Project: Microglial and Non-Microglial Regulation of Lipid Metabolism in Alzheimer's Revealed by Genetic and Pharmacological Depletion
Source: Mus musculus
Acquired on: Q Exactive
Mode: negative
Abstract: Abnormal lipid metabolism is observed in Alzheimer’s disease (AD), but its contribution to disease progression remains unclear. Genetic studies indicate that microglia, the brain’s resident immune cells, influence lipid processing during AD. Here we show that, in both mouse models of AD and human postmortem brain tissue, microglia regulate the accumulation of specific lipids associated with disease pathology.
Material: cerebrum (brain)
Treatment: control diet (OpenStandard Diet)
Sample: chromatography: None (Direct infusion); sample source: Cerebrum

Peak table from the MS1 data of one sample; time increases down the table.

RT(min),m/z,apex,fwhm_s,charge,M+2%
1.80,659.445,1.1e4,4,-,-
1.81,976.420,1.3e4,13,-,-
1.81,896.978,1.2e4,4,-,-
1.82,784.985,1.4e4,7,-,-
1.82,917.536,1.2e4,15,-,-
1.82,782.532,1.1e4,3,-,-
1.83,766.393,1.1e4,4,-,-
1.84,713.993,1.4e4,10,-,-
1.84,759.977,1.2e4,4,-,-
1.84,838.538,1.0e4,5,-,-
1.85,848.634,1.2e4,9,-,-
1.88,725.257,1.5e4,6,-,-
1.88,913.578,1.2e4,3,-,-
1.89,680.361,1.4e4,9,-,-
1.89,581.431,1.3e4,6,-,-
1.89,681.354,1.1e4,8,-,-
1.90,777.561,1.5e4,7,-,-
1.90,594.238,1.5e4,5,-,-
1.90,815.561,1.4e4,15,-,-
1.90,667.321,1.4e4,21,-,-
1.90,599.526,1.2e4,7,-,-
1.90,595.231,1.2e4,7,-,-
1.90,573.328,1.1e4,3,-,-
1.91,842.545,1.4e4,6,-,-
1.91,574.974,1.1e4,4,-,-
1.92,723.514,1.5e4,8,-,-
1.93,733.933,1.5e4,6,-,-
1.93,842.948,1.4e4,10,-,-
1.93,813.581,1.4e4,7,-,-
1.93,940.924,1.3e4,6,-,-
1.93,974.827,1.1e4,4,-,-
1.93,796.444,1.1e4,6,-,-
1.93,702.468,1.4e4,10,-,-
1.94,769.389,1.4e4,13,-,-
1.94,836.941,1.2e4,8,-,-
1.94,759.475,1.1e4,5,-,-
1.94,752.846,1.0e4,10,-,-
1.96,943.801,1.4e4,7,-,-
1.97,601.513,1.5e4,9,-,-
1.97,604.253,1.3e4,8,-,-
1.98,601.320,1.4e4,12,-,-
1.99,604.948,1.2e4,10,-,-
2.00,643.946,1.4e4,7,-,-
2.02,781.517,1.4e4,6,-,-
2.02,568.449,1.2e4,6,-,-
2.03,828.895,1.3e4,4,-,-
2.03,916.919,1.1e4,6,-,-
2.03,566.951,9.8e3,4,-,-
2.04,643.552,1.3e4,4,-,-
2.05,855.498,1.2e4,4,-,-
2.06,769.389,1.5e4,7,-,-
2.06,842.545,1.4e4,8,-,-
2.06,580.279,1.3e4,14,-,-
2.06,770.502,1.3e4,6,-,-
2.06,615.193,1.3e4,6,-,-
2.06,814.594,1.1e4,4,-,-
2.07,807.547,1.3e4,4,-,-
2.07,868.560,1.4e4,9,-,-
2.09,712.438,1.3e4,3,-,-
2.10,742.954,1.2e4,3,-,-
2.11,651.442,1.5e4,6,-,-
2.11,851.429,1.4e4,5,-,-
2.11,844.889,1.4e4,5,-,-
2.12,917.536,1.5e4,4,-,-
2.12,815.561,1.5e4,10,-,-
2.12,609.452,1.4e4,12,-,-
2.12,702.468,1.4e4,6,-,-
2.14,974.826,1.2e4,2,-,-
2.14,784.483,1.5e4,3,-,-
2.14,704.942,1.4e4,5,-,-
2.19,781.517,1.5e4,4,-,-
2.19,667.321,1.5e4,5,-,-
2.21,798.533,1.3e4,4,-,-
2.22,602.969,1.5e4,8,-,-
2.22,834.946,1.4e4,10,-,-
2.24,902.546,1.2e4,3,-,-
2.29,775.436,1.5e4,4,-,-
2.29,702.468,1.4e4,5,-,-
2.31,706.937,1.5e4,10,-,-
2.31,842.587,1.4e4,5,-,-
2.32,951.422,1.2e4,5,-,-
2.34,604.964,1.5e4,5,-,-
2.37,775.436,1.5e4,4,-,-
2.38,798.533,1.3e4,4,-,-
2.38,646.953,1.3e4,4,-,-
2.39,590.968,1.4e4,5,-,-
2.40,700.525,1.4e4,9,-,-
2.41,972.914,1.5e4,6,-,-
2.42,759.534,1.5e4,8,-,-
2.42,728.557,1.3e4,6,-,-
2.45,724.264,1.4e4,3,-,-
2.46,792.542,1.3e4,5,-,-
2.47,854.494,1.5e4,6,-,-
2.47,804.536,1.4e4,4,-,-
2.47,955.927,1.3e4,4,-,-
2.48,650.401,1.4e4,4,-,-
2.50,550.947,1.3e4,4,-,-
2.53,834.946,1.5e4,5,-,-
2.53,601.513,1.3e4,5,-,-
2.54,552.191,1.5e4,8,-,-
2.54,893.930,1.3e4,4,-,-
2.60,738.943,1.5e4,4,-,-
2.60,887.607,1.5e4,9,-,-
2.60,804.952,1.3e4,7,-,-
2.60,670.941,1.3e4,7,-,-
2.65,854.494,1.5e4,4,-,-
2.67,855.934,1.5e4,4,-,-
2.67,620.960,1.5e4,5,-,-
2.67,552.271,1.4e4,10,-,-
2.67,571.495,1.4e4,4,-,-
2.68,927.933,1.4e4,8,-,-
2.68,598.430,1.4e4,4,-,-
2.70,918.945,1.3e4,6,-,-
2.71,700.525,1.4e4,5,-,-
2.74,838.936,1.5e4,6,-,-
2.74,984.417,1.5e4,4,-,-
2.77,826.548,1.5e4,4,-,-
2.78,633.939,1.4e4,5,-,-
2.80,804.951,1.3e4,3,-,-
2.81,550.947,1.3e4,6,-,-
2.81,604.965,1.2e4,4,-,-
2.87,702.469,1.5e4,5,2,-
2.87,757.383,1.3e4,5,-,-
2.88,834.946,1.3e4,6,-,-
2.89,649.277,1.4e4,4,-,-
2.89,978.884,1.5e4,7,-,-
2.90,655.949,1.3e4,6,-,-
2.91,821.539,1.5e4,5,-,-
2.94,960.425,1.5e4,5,-,-
2.94,974.828,1.1e4,3,-,-
2.95,870.925,1.4e4,5,-,-
3.00,742.441,1.4e4,4,-,-
3.00,624.298,1.4e4,5,-,-
3.00,733.484,1.3e4,3,-,-
3.00,620.960,1.3e4,3,-,-
3.01,705.453,1.5e4,4,-,-
3.01,712.368,1.5e4,5,-,-
3.01,728.557,1.4e4,5,-,-
3.01,601.320,1.2e4,7,-,-
3.02,977.880,1.1e4,3,-,-
3.03,921.926,1.5e4,6,-,-
3.05,868.430,1.5e4,3,-,-
3.06,893.929,1.4e4,16,-,-
3.06,598.494,1.3e4,5,-,-
3.07,892.615,1.5e4,5,-,-
3.08,570.963,1.5e4,9,-,-
3.08,702.513,1.5e4,3,-,-
3.08,955.928,1.4e4,5,-,-
3.08,824.572,1.4e4,4,-,-
3.09,733.484,1.2e4,3,-,-
3.09,700.525,1.4e4,18,-,-
3.09,699.493,1.4e4,4,-,-
3.10,884.425,1.3e4,8,-,-
3.11,921.926,1.4e4,7,-,-
3.11,969.943,1.1e4,6,-,-
3.12,770.933,1.4e4,6,-,-
3.12,583.428,1.3e4,7,-,-
3.13,658.442,1.4e4,5,-,-
3.13,803.560,1.4e4,2,-,-
3.15,735.978,1.5e4,4,-,-
3.16,846.526,1.5e4,8,-,-
3.16,772.985,1.4e4,2,2,-
3.16,875.425,1.1e4,3,-,-
3.16,646.953,1.1e4,4,-,-
3.16,670.942,1.1e4,5,-,-
3.17,802.956,1.5e4,5,-,-
3.18,861.638,1.3e4,4,-,-
3.21,804.952,1.5e4,12,-,-
3.21,702.962,1.4e4,12,-,-
3.21,552.972,1.3e4,6,-,-
3.21,713.491,1.1e4,6,-,-
3.22,733.484,1.5e4,3,-,-
3.23,845.563,1.2e4,4,-,-
3.23,844.890,1.5e4,7,-,-
3.23,818.433,1.3e4,8,-,-
3.23,988.927,1.2e4,5,-,-
3.24,556.964,1.4e4,6,-,-
3.24,661.427,1.3e4,12,-,-
3.24,972.915,1.2e4,5,-,-
3.24,977.880,1.1e4,5,-,-
3.25,581.964,1.4e4,9,-,-
3.25,572.959,1.2e4,11,-,-
3.26,775.437,1.4e4,4,-,-
3.26,770.934,1.3e4,4,-,-
3.28,875.429,1.4e4,6,-,-
3.28,603.321,1.3e4,8,-,-
3.28,730.951,1.2e4,3,-,-
3.29,649.277,1.1e4,6,-,-
3.29,621.287,1.1e4,4,-,-
3.29,604.965,1.1e4,6,-,-
3.30,684.956,1.5e4,4,-,-
3.30,804.934,1.4e4,6,-,-
3.30,741.375,1.4e4,3,-,-
3.30,835.623,1.4e4,4,-,-
3.30,721.500,1.2e4,3,-,-
3.30,940.826,1.1e4,4,-,-
3.30,552.972,1.4e4,5,-,-
3.30,620.417,1.4e4,12,-,-
3.30,821.541,1.2e4,4,-,-
3.30,734.953,1.2e4,3,-,-
3.30,653.961,1.1e4,10,-,-
3.31,893.929,1.3e4,12,-,-
3.32,598.494,1.3e4,5,-,-
3.32,762.345,1.2e4,3,-,-
3.32,705.453,1.2e4,4,-,-
3.33,727.001,1.4e4,9,2,-
3.34,818.434,1.5e4,9,-,-
3.36,984.417,1.5e4,4,-,-
3.36,581.291,1.3e4,6,-,-
3.36,575.282,1.2e4,4,-,-
3.37,552.191,1.5e4,14,-,-
3.38,774.525,1.5e4,5,-,-
3.38,747.476,1.4e4,18,-,-
3.38,927.934,1.3e4,10,-,-
3.38,812.577,1.3e4,3,-,-
3.39,842.526,1.5e4,3,-,-
3.39,795.899,1.3e4,3,-,-
3.39,638.950,1.1e4,4,-,-
3.40,650.401,1.3e4,5,-,-
3.40,737.441,1.3e4,17,-,-
3.40,721.500,1.1e4,3,-,-
3.41,570.963,1.5e4,10,-,-
3.41,716.520,1.3e4,10,-,-
3.43,925.421,1.4e4,11,-,-
3.43,887.607,1.4e4,9,-,-
3.44,730.951,1.5e4,4,-,-
3.45,807.931,1.3e4,5,-,-
3.45,951.421,1.2e4,4,-,-
3.48,620.959,1.2e4,4,-,-
3.49,766.513,1.4e4,4,-,-
3.49,957.785,1.2e4,8,-,-
3.50,601.513,1.4e4,4,-,-
3.50,747.977,1.4e4,4,2,-
3.50,574.974,1.3e4,10,-,-
3.50,570.963,1.1e4,4,-,-
3.50,864.566,1.0e4,5,-,-
3.50,766.566,1.4e4,3,-,-
3.50,727.544,1.4e4,5,-,-
3.50,727.444,1.4e4,7,-,-
3.50,581.291,1.3e4,7,-,-
3.50,653.305,1.2e4,4,-,-
3.50,842.948,1.1e4,4,-,-
3.50,984.418,1.0e4,6,-,-
3.53,774.525,1.4e4,6,-,-
3.53,725.490,1.4e4,6,-,-
3.53,937.938,1.3e4,9,-,-
3.53,884.425,1.2e4,4,-,-
3.54,792.431,1.3e4,3,-,-
3.54,928.889,1.3e4,5,-,-
3.54,702.468,1.3e4,5,-,-
3.55,821.540,1.2e4,9,-,-
3.55,916.918,1.1e4,3,-,-
3.56,843.933,1.3e4,9,-,-
3.56,823.529,1.0e4,3,-,-
3.57,892.945,1.3e4,7,-,-
3.57,692.444,1.3e4,7,-,-
3.57,804.952,1.2e4,16,-,-
3.57,969.944,1.2e4,5,-,-
3.57,821.853,1.1e4,3,-,-
3.57,917.536,1.0e4,3,-,-
3.57,719.467,1.0e4,4,-,-
3.57,809.514,1.3e4,4,-,-
3.57,925.423,1.2e4,8,-,-
3.57,961.936,1.0e4,5,-,-
3.59,936.838,1.4e4,9,-,-
3.60,728.558,1.5e4,5,-,-
3.60,730.951,1.5e4,5,-,-
3.60,569.440,1.4e4,8,-,-
3.60,702.962,1.4e4,7,-,-
3.60,875.426,1.4e4,6,-,-
3.60,601.321,1.3e4,7,-,-
3.60,901.426,1.3e4,8,-,-
3.60,660.551,1.2e4,6,-,-
3.60,658.380,1.2e4,6,-,-
3.60,683.469,1.1e4,5,-,-
3.60,682.475,1.1e4,4,-,-
3.60,602.507,1.1e4,4,-,-
3.61,784.985,1.4e4,4,-,-
3.61,920.940,1.4e4,6,-,-
3.61,581.964,1.2e4,4,-,-
3.61,670.943,9.7e3,4,-,-
3.62,827.516,1.4e4,15,-,-
3.62,680.361,1.4e4,6,-,-
3.62,863.655,1.1e4,4,-,-
3.64,967.921,1.3e4,13,-,-
3.64,757.383,1.2e4,3,-,-
3.64,778.573,1.2e4,10,-,-
3.64,853.947,1.1e4,8,-,-
3.64,712.369,1.2e4,6,-,-
3.64,807.533,1.1e4,4,-,-
3.65,846.526,1.5e4,14,-,-
3.65,620.417,1.3e4,15,-,-
3.66,916.919,1.5e4,12,-,-
3.66,969.943,1.4e4,6,-,-
3.66,642.447,1.3e4,4,-,-
3.68,744.951,1.5e4,12,-,-
3.69,771.529,1.4e4,7,-,-
3.69,747.977,1.3e4,8,-,-
3.69,650.401,1.3e4,5,-,-
3.69,757.936,1.2e4,9,-,-
3.69,818.527,1.2e4,10,-,-
3.69,774.961,1.1e4,3,-,-
3.70,910.429,1.4e4,9,-,-
3.70,726.499,1.3e4,5,-,-
3.71,704.942,1.1e4,4,-,-
3.71,842.948,1.3e4,6,-,-
3.75,804.952,1.4e4,3,-,-
3.75,771.529,1.2e4,3,-,-
3.77,741.428,1.5e4,5,-,-
3.77,901.542,1.5e4,10,-,-
3.77,692.444,1.4e4,13,-,-
3.77,901.425,1.3e4,4,-,-
3.77,719.467,1.0e4,6,-,-
3.78,986.932,1.5e4,9,-,-
3.78,571.494,1.3e4,3,-,-
3.78,826.548,1.3e4,19,-,-
3.78,725.258,1.1e4,4,-,-
3.78,951.422,1.1e4,5,-,-
3.82,733.484,1.3e4,12,-,-
3.82,660.551,1.2e4,3,-,-
3.83,768.436,1.5e4,5,-,-
3.83,566.951,1.4e4,6,-,-
3.83,620.960,1.3e4,16,-,-
3.83,700.525,1.3e4,10,-,-
3.83,872.838,1.2e4,19,-,-
3.83,706.937,1.2e4,7,-,-
3.83,603.321,1.2e4,8,-,-
3.83,736.949,1.2e4,3,-,-
3.84,804.952,1.3e4,7,-,-
3.84,892.614,1.2e4,4,3,-
3.85,918.945,1.4e4,6,-,-
3.85,984.936,1.4e4,5,-,-
3.85,794.566,1.3e4,11,-,-
3.85,745.903,1.3e4,3,-,-
3.85,751.436,1.4e4,6,-,-
3.85,702.468,1.3e4,10,-,-
3.85,890.949,1.3e4,6,-,-
3.86,843.933,1.4e4,5,-,-
3.86,726.498,1.1e4,3,-,-
3.87,846.525,1.3e4,8,-,-
3.88,868.560,1.2e4,7,-,-
3.89,842.948,1.0e4,5,-,-
3.90,747.476,1.4e4,6,-,-
3.90,642.447,1.1e4,5,-,-
3.91,818.527,1.5e4,7,-,-
3.91,634.959,9.3e3,3,-,-
3.92,727.001,1.3e4,4,-,-
3.92,571.494,1.2e4,5,-,-
3.92,864.566,1.2e4,6,-,-
3.95,680.361,1.0e4,4,-,-
3.97,762.345,1.4e4,10,-,-
